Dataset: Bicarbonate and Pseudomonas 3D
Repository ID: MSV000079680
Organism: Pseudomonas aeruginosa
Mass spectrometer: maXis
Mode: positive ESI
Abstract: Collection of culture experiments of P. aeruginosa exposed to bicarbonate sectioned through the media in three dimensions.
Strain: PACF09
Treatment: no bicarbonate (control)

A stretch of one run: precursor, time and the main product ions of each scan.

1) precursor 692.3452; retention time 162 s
185.1659 100
692.3479 62
217.0795 60
256.0914 57
328.1836 56
189.0835 45
462.1804 41
375.1463 40
674.3304 39
329.1566 39
260.1211 38
213.1620 35
347.1574 31
373.1732 31
58.0123 30
211.0737 29
366.1634 29
481.1935 29
274.1035 28
487.2524 28
357.1350 27
569.3030 27
246.1086 27
468.2424 25
302.1081 25
588.3046 24
666.8167 24
675.3327 22
132.1072 21
429.2303 21
587.3057 21
376.1450 21
316.1580 20
207.0959 19
415.2286 19
561.2407 19

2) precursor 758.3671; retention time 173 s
430.1946 100
758.3699 45
245.0752 27
431.1964 26
141.1037 20
262.1034 19
171.1104 18
588.2668 17
284.1653 17
455.2190 16
329.1818 16
625.3286 16
333.1552 15
432.1933 14
514.3091 14
607.3063 13
413.2049 13
228.1359 12
152.0558 12
451.7798 12
186.1311 12
297.1591 12
175.1120 11
263.1085 11
506.2861 11
200.1155 11
284.8717 11
88.8793 11
229.1369 11
283.1853 11
288.1557 11
413.1769 11
443.2266 11
342.1742 11
270.2415 11
359.2641 11

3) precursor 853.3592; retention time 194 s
407.1930 100
389.1862 12
447.1689 12
536.2483 11
603.2628 11
253.1264 10
354.1279 9
577.8018 9
85.0495 9
471.2950 9
254.1173 8
659.2774 8
212.1496 8
689.3596 8
408.2000 8
580.2509 8
397.1810 8
193.0999 7
689.2649 7
777.0582 7
381.2167 7
581.2665 7
836.3284 7
399.2239 7
402.1685 7
688.5144 7
170.0458 7
242.1060 7
527.1520 7
419.1755 7
676.8489 7
189.0852 7
286.1008 7
286.1243 7
616.1325 7
653.1514 7

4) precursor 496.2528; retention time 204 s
120.0801 100
263.1032 57
217.0973 36
235.1095 32
240.0793 17
130.0546 17
281.1554 17
443.1933 16
267.1753 16
496.2466 15
198.0876 15
376.1790 14
340.1769 14
315.1797 14
97.0286 14
327.1599 14
397.2370 14
211.1319 13
231.1274 13
201.0047 13
366.9537 13
146.0976 13
286.1146 13
366.1629 13
479.2217 13
261.1274 13
340.6647 13
194.1125 12
313.6852 12
365.2080 12
437.0380 12
451.9068 12
242.1536 12
265.1107 12
270.0698 12
264.1136 12

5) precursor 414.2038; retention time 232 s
120.0820 100
176.1066 25
267.1305 19
186.0896 16
221.1275 15
95.0260 14
177.1116 13
171.1348 12
231.1121 11
52.9207 11
340.1180 11
356.1323 11
158.0952 11
342.7149 11
113.0679 11
146.0951 11
223.0246 11
242.9739 11
318.1722 11
131.0470 10
149.1358 10
167.0985 10
99.0896 10
209.1133 10
132.0799 10
174.1348 10
196.9867 9
218.1180 9
267.1036 9
180.0710 9
194.8581 9
198.8969 9
201.1601 9
107.0889 9
191.1492 9
341.2297 9

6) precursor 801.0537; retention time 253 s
217.1207 100
538.3228 82
786.4460 49
261.1606 31
98.9176 30
657.3967 29
502.8351 29
309.0482 28
414.1650 28
519.2097 28
199.1047 27
218.1211 27
175.1017 26
189.0828 26
423.0435 25
439.2632 25
542.8361 25
669.8710 25
262.1757 25
327.1745 25
687.3843 25
311.1696 25
539.3132 25
528.7288 24
411.2614 24
227.1765 23
307.1431 23
649.8141 23
519.3411 22
663.9572 22
685.3997 22
229.1191 22
435.0085 22
440.2648 21
604.1675 21
761.1223 21

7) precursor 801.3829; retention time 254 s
217.1195 100
439.2657 27
199.1839 23
177.0881 21
86.0951 21
612.3303 20
599.1258 19
323.1526 19
598.7220 18
538.3187 18
745.8060 18
199.0906 17
330.2090 17
467.1964 17
572.3161 17
471.2009 16
705.2026 16
218.1241 16
590.9938 16
791.9254 16
259.1429 15
411.2493 15
426.2304 15
651.8527 15
234.1656 15
239.0549 15
381.0234 15
686.3683 15
705.9662 15
237.1409 14
409.0351 14
595.8314 14
596.6663 14
712.0500 14
440.2633 14
242.0826 14

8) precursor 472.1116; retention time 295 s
247.0465 100
248.0461 17
395.8832 15
129.0974 15
248.1054 15
136.0735 15
369.1352 15
426.1152 15
249.1104 14
249.1480 14
244.1778 13
245.1137 13
193.0726 13
256.1370 13
385.8694 13
217.0859 13
220.1368 12
341.2006 12
153.0773 12
233.0868 12
249.0665 11
288.0749 11
349.9697 11
231.0941 11
256.2611 10
155.0909 10
178.9685 10
285.9936 10
432.9997 10
232.1379 10
185.1535 10
282.0505 9
300.0288 9
108.0477 9
247.1564 9
268.1835 9

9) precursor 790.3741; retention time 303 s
325.0686 100
327.0622 17
325.1135 12
326.0722 12
488.2936 9
328.0658 8
172.0477 7
136.0780 7
89.0611 7
520.2691 6
657.1757 6
396.0685 6
774.3453 6
400.0266 6
567.3088 6
370.0198 6
186.1690 5
129.0565 5
229.1367 5
578.0406 5
184.0671 5
612.1962 5
738.3803 5
128.0483 5
369.0335 5
685.1905 5
484.8773 5
542.2099 5
185.1451 5
263.0998 5
327.9689 5
293.1747 5
329.0678 5
412.1036 5
261.1687 4
671.3162 4

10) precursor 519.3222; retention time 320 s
260.1635 100
258.1455 21
261.1730 20
259.1542 17
262.0694 12
143.1238 11
218.8351 11
316.9468 10
174.0536 9
183.8008 9
230.9310 9
306.0848 8
336.9181 8
120.9696 8
133.0895 8
154.1911 8
147.0627 8
152.0780 8
86.0996 7
184.0812 7
278.9642 7
516.4139 7
402.1172 7
164.9292 7
292.0971 7
475.3350 7
258.1806 7
329.1946 7
435.0995 7
310.0273 7
375.2405 7
419.2086 7
208.8964 6
270.9087 6
392.2213 6
329.0503 6

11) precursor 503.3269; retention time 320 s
260.1649 100
244.1685 70
245.1716 37
261.1716 20
258.1472 20
198.9111 18
259.1497 18
118.0857 15
259.1960 14
274.8854 14
202.0522 14
262.1678 13
269.1244 13
474.0443 13
355.2553 13
250.1760 12
456.8263 12
159.0735 11
198.0905 11
263.1324 11
284.9020 11
442.0767 11
298.1243 11
207.0731 10
449.0884 10
155.0686 9
171.0845 9
258.2188 9
346.8788 9
242.1573 9
305.2090 9
195.1331 8
185.0832 8
256.8629 8
277.8431 8
219.0527 8

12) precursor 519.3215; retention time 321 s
260.1653 100
258.1511 24
261.1691 11
373.1642 9
280.1044 8
461.1194 8
265.1357 8
338.0650 7
186.9269 7
305.0933 7
406.0976 7
204.9163 7
456.2104 7
144.0267 7
259.0181 6
306.8437 6
209.1121 6
298.1623 6
183.0525 6
250.1753 6
224.0117 6
263.0198 6
363.0166 6
404.1771 6
419.1031 6
237.1807 6
303.9846 6
344.1853 6
380.8567 6
431.1241 6
317.1877 5
409.1357 5
407.1398 5
259.1498 5
269.9511 5
251.2045 5

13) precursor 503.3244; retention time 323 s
244.1709 100
260.1649 50
261.1684 34
245.1718 31
280.1010 11
315.1552 10
246.1700 10
258.1492 9
411.0598 9
173.0559 9
258.8549 9
258.1901 8
356.1665 8
118.0814 8
156.0853 8
175.0649 8
261.1339 8
305.0945 8
121.9863 8
159.0677 8
254.8852 8
251.0595 7
266.9188 7
488.1580 7
144.9801 7
295.1766 7
487.0299 7
315.8049 7
334.9944 7
174.0590 7
337.0569 6
389.1998 6
394.1687 6
404.8446 6
263.9231 6
344.9121 6

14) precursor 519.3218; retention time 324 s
260.1645 100
261.1705 43
244.1664 13
162.1836 12
134.9975 11
252.9814 11
100.0239 10
362.0959 10
159.0680 10
357.0374 10
453.2010 10
365.0221 10
259.0628 10
260.2288 10
245.1449 9
416.0443 9
309.0552 9
212.0515 9
208.1243 9
267.1235 9
286.2896 9
300.9008 9
360.0298 8
203.0765 8
260.0396 8
349.0482 8
425.0533 8
503.3657 8
305.0903 8
516.3238 8
212.1094 7
295.0741 7
169.9865 7
265.1097 7
421.1606 7
474.3129 7

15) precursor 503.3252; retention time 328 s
260.1655 100
244.1699 76
261.1691 26
245.1713 15
246.1795 11
262.1784 10
197.0396 8
121.0700 7
355.2569 7
241.0780 7
164.9187 6
293.1079 6
109.9923 6
95.0841 6
278.8608 6
213.1380 6
286.9116 6
205.8788 6
227.0562 6
227.0951 6
383.1598 6
336.9175 5
301.1357 5
186.0903 5
273.1321 5
275.1223 5
298.0449 5
358.1607 5
274.1769 5
394.1797 5
257.8961 5
264.2618 5
159.0243 5
259.1804 5
460.3802 5
135.0780 5

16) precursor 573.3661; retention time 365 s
286.1812 100
288.1961 31
287.1867 14
289.1989 12
260.1681 10
304.2765 9
198.0896 8
272.2719 6
164.9218 6
222.1057 6
341.0322 6
141.0719 6
413.0657 6
90.9738 6
300.0912 6
335.2057 6
324.2580 5
219.1472 5
286.2318 5
431.2523 5
162.0547 5
240.1166 5
252.2675 5
263.1037 5
285.0702 5
460.2663 5
294.2077 5
437.1988 5
194.1377 5
219.0148 5
362.8418 5
380.2325 5
363.9483 5
498.8006 5
210.0619 5
385.1401 4

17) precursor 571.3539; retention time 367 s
286.1817 100
288.1943 41
287.1849 15
172.0816 7
285.3415 6
319.7591 6
218.7554 6
393.3042 6
309.3239 5
149.0217 5
346.2419 5
162.0594 5
569.2567 5
298.2064 5
98.9867 5
292.1987 5
110.0716 5
288.0780 5
299.3093 5
160.0789 5
271.1768 5
184.0729 4
329.1798 4
113.0594 4
300.2352 4
270.1853 4
175.0620 4
284.2000 4
288.9153 4
308.1607 4
331.2098 4
337.2097 4

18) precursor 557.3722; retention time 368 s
272.2007 100
286.1806 77
288.1956 57
287.1812 47
271.1895 25
273.2076 25
270.1888 22
289.1877 21
101.0583 18
331.1302 16
235.1579 16
99.9582 15
262.8904 15
198.0874 15
257.0730 15
302.2846 15
261.1431 15
288.2568 14
399.0010 14
439.1970 14
132.0982 14
261.1720 14
420.1285 14
138.0189 14
338.8031 13
264.2652 13
327.1955 13
378.0602 13
253.9875 13
306.1436 13
285.1501 13
320.1396 13
242.0853 12
274.9840 12
382.8759 12
418.1425 12

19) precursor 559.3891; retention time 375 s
272.2019 100
288.1962 66
270.1861 44
273.2051 34
289.1953 29
309.1559 10
287.1844 8
272.9275 8
287.8518 8
84.0806 8
121.0678 7
283.2398 7
267.1522 7
271.1879 7
394.0890 7
172.0685 7
151.1158 7
172.0918 7
132.1072 7
359.0528 7
300.1971 6
346.1382 6
115.0827 6
180.0575 6
267.1977 6
284.2443 6
289.1416 6
311.7338 6
285.2049 5
251.1630 5
286.1751 5
303.1284 5
274.2076 5
279.1597 5
437.2451 5
443.1173 5

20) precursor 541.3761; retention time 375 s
272.2014 100
270.1856 32
273.2053 18
271.1889 11

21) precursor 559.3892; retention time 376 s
288.1946 100
272.2020 80
289.1980 32
270.1852 18
273.2037 16
107.0497 7
228.1508 6
327.1881 6
271.7989 6
335.2011 6
334.1428 5
476.3401 5
307.1808 5
257.1093 5
320.1811 5
337.1036 5
138.0562 5
221.1403 5
136.0663 5
159.0668 5
291.1325 5
272.2546 5
230.0554 5
164.9340 4
284.8646 4
162.0517 4
290.2107 4
125.9053 4
245.1631 4
274.2184 4
463.1096 4
289.1280 4
279.1696 4
289.2475 4
124.8414 4
146.9612 4

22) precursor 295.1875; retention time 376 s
172.0766 100
159.0689 61
185.0807 31
158.0609 19
173.0874 18
184.0728 15
198.0882 15
168.0067 13
183.0712 12
106.0750 12
144.0955 12
123.1149 11
200.1012 11
79.0524 11
119.0879 10
121.0897 10
255.1196 10
120.0833 10
214.1113 10
212.1060 10
180.0735 10
186.0902 9
293.2086 9
121.0612 9
155.1079 9
111.0435 9
146.0589 9
170.0587 9
225.1491 9
149.0944 8
254.1330 8
130.0682 8
145.0516 8
94.0769 8
221.0782 8
186.1309 7

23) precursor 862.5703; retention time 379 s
288.1968 100
289.1984 39
576.3890 11
239.1715 10
156.0405 9
456.2741 8
605.5517 8
695.3652 8
279.1933 7
454.1619 7
580.9509 7
446.8668 7
639.8693 7
307.2300 7
350.2039 7
283.0228 6
284.9054 6
579.5575 6
633.4141 6
729.0928 6
287.2286 6
353.1826 6
535.8969 6
627.7086 6
347.2491 6
448.7977 6
288.0681 6
647.3482 6
111.0751 6
286.2155 6
745.2519 6
838.3569 5
386.8541 5
499.2839 5
503.1067 5
603.5125 5

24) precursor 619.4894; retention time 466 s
321.2404 100
322.2430 38
321.1981 11
319.2285 9
324.2181 9
323.2459 8
275.2447 7
111.0834 7
341.2666 7
107.0725 7
132.1097 6
306.0290 6
323.8495 6
334.2487 6
104.0687 6
366.2875 6
84.0825 6
245.1883 5
355.2164 5
467.3035 5
264.1620 5
324.2458 5
121.0833 5
268.1249 5
290.1569 5
283.1732 5
291.2347 5
377.2685 5
191.1081 5
318.2468 5
350.2906 5
387.1747 5
335.2144 5
323.2149 5
346.3087 5
247.0564 4

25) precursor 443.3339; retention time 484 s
443.3354 100
223.0781 12
186.9810 10
347.2888 10
121.0832 10
173.0924 10
165.1589 10
378.3155 10
372.2273 10
159.0219 9
381.7644 9
432.1312 9
165.0925 9
137.0957 9
358.1572 9
384.3010 8
385.3032 8
433.0573 8
301.1453 8
118.0812 8
201.9870 7
272.8456 7
154.9868 7
189.0853 7
345.2736 7
246.2227 7
368.3257 7
440.4854 7
175.1094 7
310.2442 7
372.1813 7
421.0011 7
217.1737 6
406.2973 6
251.1632 6
315.2007 6

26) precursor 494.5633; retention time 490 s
494.5644 100
492.2987 15
149.1063 13
221.9448 12
173.0108 11
491.2925 11
83.0519 11
326.7239 10
184.0945 10
323.2121 10
128.0697 10
375.2161 10
446.3067 10
228.0603 10
381.2704 10
479.2593 10
184.0725 10
84.0786 10
247.9782 9
130.0632 9
177.1006 9
132.1011 9
273.3147 9
341.3281 9
140.0649 9
146.0539 9
204.1366 9
363.2909 9
365.3170 9
360.3303 9
270.3094 8
227.1726 8
304.8782 8
302.2062 8
352.4310 8
98.0689 8

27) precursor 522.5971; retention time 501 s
522.5984 100
184.0758 15
85.1193 12
361.2830 12
167.1115 12
253.1046 12
399.6814 12
124.0876 12
140.1077 11
370.3125 11
89.0631 11
125.0594 11
487.1219 10
203.1387 10
209.0861 10
211.0828 10
283.1232 10
240.2765 10
381.3299 10
126.0640 9
205.0927 9
239.0824 9
309.1669 9
281.2498 9
437.3040 9
212.0746 9
508.3461 9
497.2651 8
191.0670 8
269.2510 8
383.3526 8
303.2189 8
196.1006 8
224.0115 8
333.0832 8
381.2212 8

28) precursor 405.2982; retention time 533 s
264.2726 100
184.0742 83
120.0847 82
86.0987 60
250.1790 60
403.3299 50
91.0554 48
125.0949 48
192.0106 48
373.1716 47
157.0179 45
386.3733 45
131.0858 44
166.1236 44
249.1292 43
149.1043 42
195.0962 42
194.1236 42
167.0703 41
233.1506 40
93.0703 39
148.1104 39
156.0926 39
167.1449 39
141.9893 38
103.0485 37
196.0672 37
139.0977 36
179.1440 36
290.1333 36
107.0478 35
166.0851 34
146.0111 34
165.1182 34
243.0174 34
326.8004 34

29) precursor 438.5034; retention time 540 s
438.5033 100
109.0638 26
181.0496 20
191.1109 19
217.1973 16
250.9177 16
268.1901 15
434.3410 15
101.0685 14
133.1032 13
109.0314 13
132.1043 12
149.0267 12
175.0648 12
245.0670 12
79.0543 12
84.0899 12
174.9964 12
293.3010 12
198.0793 12
118.0900 12
120.0792 12
177.0033 12
344.2662 12
107.0910 11
209.1206 11
419.3918 11
265.1387 11
121.9599 11
231.2120 11
236.1438 11
259.2579 11
86.0941 11
121.0986 11
399.1411 11
116.9844 10

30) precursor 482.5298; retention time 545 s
482.5331 100
480.5482 18
258.2816 16
254.2894 13
226.2554 11
119.0705 8
116.0359 8
465.5222 7
178.0866 7
81.0570 7
227.2663 7
359.7503 7
245.2194 7
464.5149 7
203.1782 7
92.0594 7
255.2928 6
111.1164 6
211.0942 6
319.0842 6
230.2448 6
184.0757 6
463.4995 6
109.0355 6
109.0957 6
282.3185 6
101.0732 6
242.2401 6
308.2970 6
324.3251 6
368.2379 6
382.3635 6
310.3842 6
121.0658 6
155.0908 6
163.0961 6

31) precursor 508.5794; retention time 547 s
508.5788 100
254.2848 27
282.3206 25
492.5446 19
494.1087 17
242.2894 16
347.2227 16
125.0725 16
124.0889 15
121.0635 15
49.9455 14
447.4126 14
227.1730 14
283.3235 14
92.0480 13
297.0471 13
233.1563 13
140.0675 13
203.1780 13
256.0730 13
444.2772 13
101.0762 12
184.0701 12
220.1394 12
258.2841 12
286.3123 12
493.5505 12
155.0189 11
181.1395 11
309.3062 11
247.2373 11
256.1907 11
288.1858 11
377.4303 11
424.2537 11
137.1281 11

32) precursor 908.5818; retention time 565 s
575.5038 100
162.0780 45
576.5108 25
908.5786 22
184.0721 19
577.5220 16
305.9817 16
284.0052 15
906.4995 13
343.2301 12
382.2071 10
244.7276 10
494.7718 10
525.2915 10
530.2098 10
627.5435 10
808.2637 10
351.3428 10
567.5031 10
809.6432 10
366.3519 9
99.1212 9
144.0634 9
520.5262 9
575.5916 9
906.3499 9
115.0977 9
719.4570 9
847.6483 9
889.6439 9
306.1470 9
807.4049 9
868.8458 9
264.2617 9
339.2495 9
466.2293 9

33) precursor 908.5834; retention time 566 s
575.5049 100
576.5047 62
162.0778 53
184.0753 31
305.9797 25
908.5701 19
311.2553 17
184.8421 14
339.2967 13
117.8522 13
144.0702 12
334.0896 12
120.8403 12
908.5847 12
368.3860 11
146.1477 11
249.1255 11
104.1043 11
123.1193 10
312.2633 10
549.3581 10
715.0747 10
266.9895 9
292.9974 9
83.0828 9
466.0829 9
163.0770 9
573.1089 9
711.4984 9
330.1321 9
557.2588 9
203.0645 9
265.2578 9
329.2839 9
337.2712 9
525.3684 9

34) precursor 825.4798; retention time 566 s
305.9804 100
184.0729 52
825.4769 26
725.5513 20
708.5460 15
126.0994 13
666.4819 13
177.1351 12
132.1026 11
165.1152 11
803.6465 11
306.9804 11
387.0917 11
823.4883 10
307.0203 10
235.1149 10
445.0648 9
305.8893 9
487.2874 9
726.5585 9
124.0873 9
206.0526 9
267.0090 8
303.9834 8
687.6239 8
157.9105 8
322.3088 8
483.3635 8
146.9804 8
246.8996 8
292.3003 8
424.2901 8
502.5127 8
650.5015 8
140.9014 8
186.0739 8

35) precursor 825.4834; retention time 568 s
184.0739 100
305.9814 92
124.0853 22
306.9834 19
109.1061 15
646.9083 14
292.0155 14
413.2955 14
330.2847 14
139.0344 13
179.0350 13
280.2273 12
255.7872 12
412.3867 12
284.9944 12
206.0584 12
343.2452 12
469.3513 11
646.5544 11
229.1280 11
645.3318 11
711.5140 11
825.4875 11
702.5284 11
254.0796 11
392.1701 11
669.5054 11
806.5081 11
304.0398 10
468.3871 10
685.6390 10
167.1423 10
303.9856 10
748.4789 10
807.5189 10
284.0002 10

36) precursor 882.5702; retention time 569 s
549.4908 100
184.0754 51
162.0764 45
305.9791 35
550.4950 25
882.5716 17
306.9826 14
113.1337 13
311.2715 13
549.3241 13
227.2021 12
703.5975 12
415.1773 12
495.5678 12
284.0172 11
537.5186 11
226.1919 11
277.1381 11
283.0207 11
693.3494 11
274.2796 11
285.9973 11
125.0884 10
553.3119 10
629.3191 10
273.1581 10
339.2823 10
440.4445 10
551.4958 10
104.1067 10
163.0813 10
179.0698 10
288.9768 10
607.2892 10
646.6361 10
725.5447 10

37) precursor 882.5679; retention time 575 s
549.4917 100
550.4901 51
162.0744 36
184.0751 26
305.9807 25
603.5401 25
606.5632 21
551.5057 20
575.4821 18
124.0875 17
155.0190 17
249.9957 15
377.2104 15
878.7650 15
162.0468 14
334.0903 14
202.0322 14
165.1104 14
611.2477 13
283.9966 13
240.2301 12
441.3786 12
283.0245 12
415.1790 12
581.2428 12
693.3480 12
637.3471 12
704.5736 12
153.0920 12
312.2571 12
422.2909 12
505.4052 12
206.9957 12
703.5714 12
605.5608 11
725.5486 11

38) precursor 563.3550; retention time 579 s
563.3521 100
179.0711 38
197.0795 37
561.3881 29
236.1251 29
503.3365 26
560.3885 26
201.0979 21
449.2713 20
169.0880 20
92.0442 20
504.3507 20
425.4034 17
516.4221 17
172.1180 16
77.0363 16
336.2173 16
282.3205 16
287.1810 16
299.2129 16
392.2084 15
425.2451 15
282.2756 15
305.2119 15
236.0579 15
480.1047 15
452.2327 15
279.0799 14
151.0694 14
379.3017 14
515.3655 14
133.0663 14
177.1617 14
271.8612 14
349.1997 14
447.2864 14

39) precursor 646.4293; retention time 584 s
646.4289 100
644.4127 69
584.3934 33
205.0871 26
216.1436 26
223.0937 25
586.4067 25
280.1582 24
262.1469 24
534.3076 22
590.4156 21
123.1150 21
278.1384 20
300.1250 17
472.2539 17
217.1433 17
473.2744 17
526.3648 17
274.1494 17
302.1380 16
643.4754 15
281.1895 14
305.2400 14
429.8695 14
258.1035 14
351.1753 14
139.1140 14
281.1411 14
584.4630 14
173.1028 14
177.0904 14
375.1284 14
275.1984 13
479.3238 13
527.3917 13
349.2209 13

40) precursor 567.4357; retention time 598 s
248.1281 100
202.1231 43
266.1399 40
249.1313 25
220.1344 18
425.3964 17
230.1194 16
267.1440 13
175.1129 11
565.6076 11
174.1281 10
221.1195 7
564.6067 7
147.0446 5
231.1207 5
157.1024 5
400.2592 5
512.3659 5
120.0551 4
147.1166 4
155.0076 4
203.1233 4
